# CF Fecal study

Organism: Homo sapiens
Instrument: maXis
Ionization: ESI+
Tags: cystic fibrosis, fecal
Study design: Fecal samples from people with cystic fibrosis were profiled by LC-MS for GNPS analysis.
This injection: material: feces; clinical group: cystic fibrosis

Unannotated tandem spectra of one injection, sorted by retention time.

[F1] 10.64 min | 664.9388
strong (>30%): 524.502 525.504 661.959 662.462 662.965 664.938
medium (5-30%): 133.087 144.076 166.087 177.109 189.106 191.093 192.091 217.101 221.136 265.168 270.276 312.298 333.189 336.271 377.213 421.237 480.247 506.496 526.504 527.306 657.371 662.594 663.115

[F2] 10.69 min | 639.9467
strong (>30%): 177.114 639.947
medium (5-30%): 133.086 144.076 165.114 166.089 188.101 221.142 232.129 254.141 265.164 276.158 287.143 298.167 333.185 339.287 357.285 358.276 424.312 455.325 485.353 495.385 505.295 515.359 557.444 597.420 604.542 605.473 628.958 629.456 629.967 631.430 631.936 637.465 637.915 637.969

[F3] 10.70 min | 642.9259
strong (>30%): 639.949 640.448 642.923
medium (5-30%): 133.086 134.088 166.090 167.101 168.037 168.073 174.063 210.121 221.143 276.149 298.170 314.241 333.183 336.274 339.283 341.207 358.270 377.216 465.274 495.373 509.281 631.433 631.936 632.431 632.941 633.434 640.948

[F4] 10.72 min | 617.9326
strong (>30%): 133.085 607.440 609.918 615.460 617.933
medium (5-30%): 111.118 117.090 121.101 144.077 146.086 155.180 161.130 166.088 169.193 177.113 188.101 221.137 254.141 265.164 283.185 320.181 333.190 339.291 341.340 377.219 385.367 397.384 477.993 540.000 569.318 606.942 607.942 609.418 610.409 615.579 615.960

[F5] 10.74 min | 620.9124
strong (>30%): 339.290 617.933 618.433 618.937 620.911
medium (5-30%): 117.093 133.087 144.078 157.122 166.090 177.111 177.163 209.187 210.113 232.123 253.280 254.141 264.268 276.165 289.156 298.171 358.275 377.213 421.237 483.289 540.014 603.533 609.416 609.920 613.341 617.509 618.521 619.361

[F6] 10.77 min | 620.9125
strong (>30%): 177.110 264.269 339.291 540.008 603.533 617.927 618.439
medium (5-30%): 139.115 188.103 280.257 333.181 340.290 393.974 477.990 483.275 601.528 609.416

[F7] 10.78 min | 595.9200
strong (>30%): 247.241 265.252 297.279 595.918
medium (5-30%): 97.100 133.087 135.116 144.075 153.126 163.148 177.113 177.165 221.137 298.284 310.309 377.211 421.246 579.537 584.926 585.431 587.411 593.440 593.586 593.948
weak (<5%): 111.081 121.101 124.082 149.135 211.121 248.249 266.258 298.166 351.198 427.300 461.262 587.910

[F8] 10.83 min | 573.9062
strong (>30%): 133.085 175.074 177.109 210.120 253.285 276.152 297.278 298.282 421.238 427.307 439.247 440.252 525.284 563.415 565.395 565.890 565.983 571.425 571.936 573.908
medium (5-30%): 102.068 115.077 221.136 232.132 247.243 277.224 278.222 279.230 295.227 319.259 333.184 341.345 358.776 515.349 557.454 566.396

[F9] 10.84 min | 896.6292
strong (>30%): 554.512 572.525 573.526
medium (5-30%): 165.090 264.267 265.256 265.277 272.261 282.280 283.283 300.289 314.264 429.374 447.287 448.290 468.351 469.361 536.498 574.530
weak (<5%): 109.098 166.093 219.208 273.262 318.304 321.243 335.258 344.275 423.310 449.293 495.381 518.494 537.506 555.519 734.579 735.578 896.621

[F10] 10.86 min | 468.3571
strong (>30%): 468.357
medium (5-30%): 165.091 166.094 430.374 466.439 466.534
weak (<5%): 167.101 186.065 465.370 466.338 466.387

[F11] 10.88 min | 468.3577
strong (>30%): 468.359
medium (5-30%): 165.090 186.068 466.446 466.538
weak (<5%): 166.093 430.380 466.386

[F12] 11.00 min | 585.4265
strong (>30%): 288.146 301.155
medium (5-30%): 159.116 221.153 273.124 289.148 299.138 302.161 352.241 504.359 505.363 585.426
weak (<5%): 131.086 133.100 145.099 157.101 171.117 173.134 175.112 175.147 185.134 209.131 211.147 223.147 229.135 242.141 273.160 283.206 286.129 365.248 376.271 412.299 438.315 439.316 464.210 491.349

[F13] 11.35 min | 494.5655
strong (>30%): 494.565

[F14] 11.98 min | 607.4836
strong (>30%): 605.474
medium (5-30%): 183.175 236.235 239.101 261.153 383.311 591.507 604.534 605.547 607.477
weak (<5%): 203.121 297.278 571.473

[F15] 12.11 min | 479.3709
strong (>30%): 479.371
weak (<5%): 477.486

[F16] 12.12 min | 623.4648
strong (>30%): 133.106 223.204 236.236 294.247 316.248 325.311 341.208 393.966 413.978 457.989 477.990 540.010 604.600 623.462

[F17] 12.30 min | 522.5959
strong (>30%): 522.596
weak (<5%): 270.316

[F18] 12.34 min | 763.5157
strong (>30%): 101.071
medium (5-30%): 102.074 215.140 357.270 358.279 437.204 598.461 663.454 763.510

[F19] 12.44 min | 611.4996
strong (>30%): 611.501
medium (5-30%): 262.251 311.294 323.255 590.543 609.482
weak (<5%): 101.070 297.276 299.260 560.535 573.479 591.554 608.628 609.748

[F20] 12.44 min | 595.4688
strong (>30%): 297.279 595.467
medium (5-30%): 97.101 121.098 181.158 185.149 247.242 248.244 265.253 266.256 298.282
weak (<5%): 97.066 109.103 111.078 111.122 135.117 137.131 149.135 157.123 163.150 165.164 191.181 192.184 195.174 205.194 337.271 593.434

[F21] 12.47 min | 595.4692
strong (>30%): 297.279 595.471
medium (5-30%): 123.118 139.109 143.141 247.242 248.254 265.253 298.280 299.287 310.315
weak (<5%): 109.101 121.101 135.118 137.133 149.134 151.147 163.146 167.143 177.160 191.176 195.174 241.219 266.256 311.290 313.267 315.226

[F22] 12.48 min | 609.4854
strong (>30%): 609.487
medium (5-30%): 117.099 147.120 175.131 186.121 262.251 299.256 302.200 311.296 321.238 321.295 322.244 337.273 606.652
weak (<5%): 215.143 268.303 273.182 280.267 291.235 323.246 325.307 429.286 590.548 592.495 607.401 607.470

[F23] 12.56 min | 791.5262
strong (>30%): 791.527
medium (5-30%): 175.134 377.262 378.268 437.241 747.498 789.588

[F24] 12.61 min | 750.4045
strong (>30%): 709.380 710.383 711.379
medium (5-30%): 150.102 693.347 712.380 713.378 747.478
weak (<5%): 152.118 295.245

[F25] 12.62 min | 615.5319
strong (>30%): 265.252 283.264 297.279 323.256 613.480 613.520 615.530
medium (5-30%): 121.103 135.118 141.127 149.133 163.149 167.181 171.136 205.196 247.244 266.257 280.229 298.285 321.241 573.361 612.529

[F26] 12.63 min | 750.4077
strong (>30%): 709.382 710.384 711.380
medium (5-30%): 693.352 694.340 712.378 750.413
weak (<5%): 239.234 713.366

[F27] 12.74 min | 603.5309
strong (>30%): 601.514 603.531
medium (5-30%): 297.273

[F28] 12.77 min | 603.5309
strong (>30%): 601.517 603.531
weak (<5%): 325.214 600.474 601.426

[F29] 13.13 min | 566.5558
strong (>30%): 264.268 282.278 548.541
medium (5-30%): 236.236 252.268 265.272 299.307 309.324 310.310 518.524 530.524 549.544
weak (<5%): 284.291 516.799 550.541 551.550

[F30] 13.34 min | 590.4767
strong (>30%): 587.551 588.552 590.479

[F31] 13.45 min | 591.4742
strong (>30%): 591.476
medium (5-30%): 272.160 310.310 311.273 311.326 327.332 332.186 588.550 589.513 589.880

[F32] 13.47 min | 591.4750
strong (>30%): 591.475
medium (5-30%): 310.309 589.515
weak (<5%): 149.133 292.300 293.241 309.327 311.255 574.540 588.544 589.255

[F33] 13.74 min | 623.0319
strong (>30%): 475.991 540.005 623.027
medium (5-30%): 291.944 331.953 351.968 371.971 393.969 414.969 416.953 455.995 477.986 478.990 558.019

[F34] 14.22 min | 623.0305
strong (>30%): 393.970 455.989 475.989 477.986 540.005 558.014 623.032
medium (5-30%): 124.001 206.967 243.938 247.945 248.921 287.949 289.944 292.922 311.947 329.961 331.953 332.950 333.949 351.962 371.964 395.967 413.979 415.976 457.985

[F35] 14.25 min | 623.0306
strong (>30%): 204.970 309.947 331.954 413.979 455.985 475.990 477.991 540.007 558.015 623.030
medium (5-30%): 248.974 250.918 252.925 274.930 287.945 291.937 329.956 351.952 353.955 391.969 393.972 476.997 559.011

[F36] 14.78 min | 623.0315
strong (>30%): 393.973 455.988 475.996 477.987 540.005 623.030
medium (5-30%): 212.915 269.935 289.941 329.969 331.951 333.948 349.966 351.956 371.975 391.975 413.974 415.975 457.982 541.009 558.017 602.027
